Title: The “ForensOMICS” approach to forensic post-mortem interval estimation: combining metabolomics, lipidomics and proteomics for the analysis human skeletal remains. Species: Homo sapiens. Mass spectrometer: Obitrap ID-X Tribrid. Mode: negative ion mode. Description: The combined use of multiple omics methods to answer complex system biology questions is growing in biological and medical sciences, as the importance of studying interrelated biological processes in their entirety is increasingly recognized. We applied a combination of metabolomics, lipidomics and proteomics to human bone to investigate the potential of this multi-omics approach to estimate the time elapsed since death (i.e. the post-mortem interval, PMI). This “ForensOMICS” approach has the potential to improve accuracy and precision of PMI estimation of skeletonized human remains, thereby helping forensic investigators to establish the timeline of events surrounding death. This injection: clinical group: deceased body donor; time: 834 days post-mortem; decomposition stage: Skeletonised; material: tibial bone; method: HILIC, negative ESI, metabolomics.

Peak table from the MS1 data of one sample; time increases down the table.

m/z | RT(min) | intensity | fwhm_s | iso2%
637.586 | 8.53 | 2.9e4 | 7 | -
826.586 | 8.53 | 2.6e4 | 4 | -
848.810 | 8.54 | 2.5e4 | 25 | -
767.579 | 8.54 | 2.4e4 | 19 | -
741.565 | 8.55 | 5.0e4 | 9 | -
623.517 | 8.55 | 3.7e4 | 5 | -
918.650 | 8.55 | 2.9e4 | 3 | -
646.458 | 8.56 | 7.9e4 | 5 | -
644.460 | 8.56 | 6.4e4 | 6 | -
1166.051 | 8.56 | 5.5e4 | 4 | 82
704.547 | 8.56 | 5.3e4 | 6 | -
776.605 | 8.56 | 3.0e4 | 3 | -
564.533 | 8.57 | 5.1e4 | 3 | -
676.517 | 8.57 | 4.5e4 | 5 | -
852.652 | 8.57 | 2.4e4 | 6 | -
662.547 | 8.58 | 1.1e5 | 5 | 36
644.537 | 8.58 | 5.9e4 | 4 | 38
994.593 | 8.58 | 4.1e4 | 7 | -
732.552 | 8.58 | 3.6e4 | 7 | -
689.566 | 8.58 | 3.1e4 | 5 | -
848.591 | 8.58 | 3.1e4 | 4 | -
722.522 | 8.58 | 3.0e4 | 5 | -
751.500 | 8.58 | 3.0e4 | 14 | -
988.575 | 8.58 | 3.0e4 | 3 | -
580.863 | 8.58 | 2.7e4 | 28 | -
656.821 | 8.58 | 2.4e4 | 8 | -
676.563 | 8.59 | 9.5e4 | 5 | -
654.566 | 8.59 | 9.4e4 | 5 | -
749.604 | 8.59 | 5.6e4 | 5 | -
734.555 | 8.59 | 4.0e4 | 13 | -
735.550 | 8.59 | 3.2e4 | 12 | -
622.539 | 8.59 | 2.7e4 | 6 | -
703.581 | 8.60 | 2.9e4 | 5 | -
686.591 | 8.61 | 1.1e5 | 5 | -
827.622 | 8.61 | 3.1e4 | 3 | -
875.682 | 8.62 | 5.5e4 | 6 | -
826.638 | 8.62 | 3.9e4 | 5 | -
997.674 | 8.62 | 3.2e4 | 4 | -
662.571 | 8.62 | 8.1e4 | 12 | -
911.643 | 8.62 | 4.7e4 | 3 | -
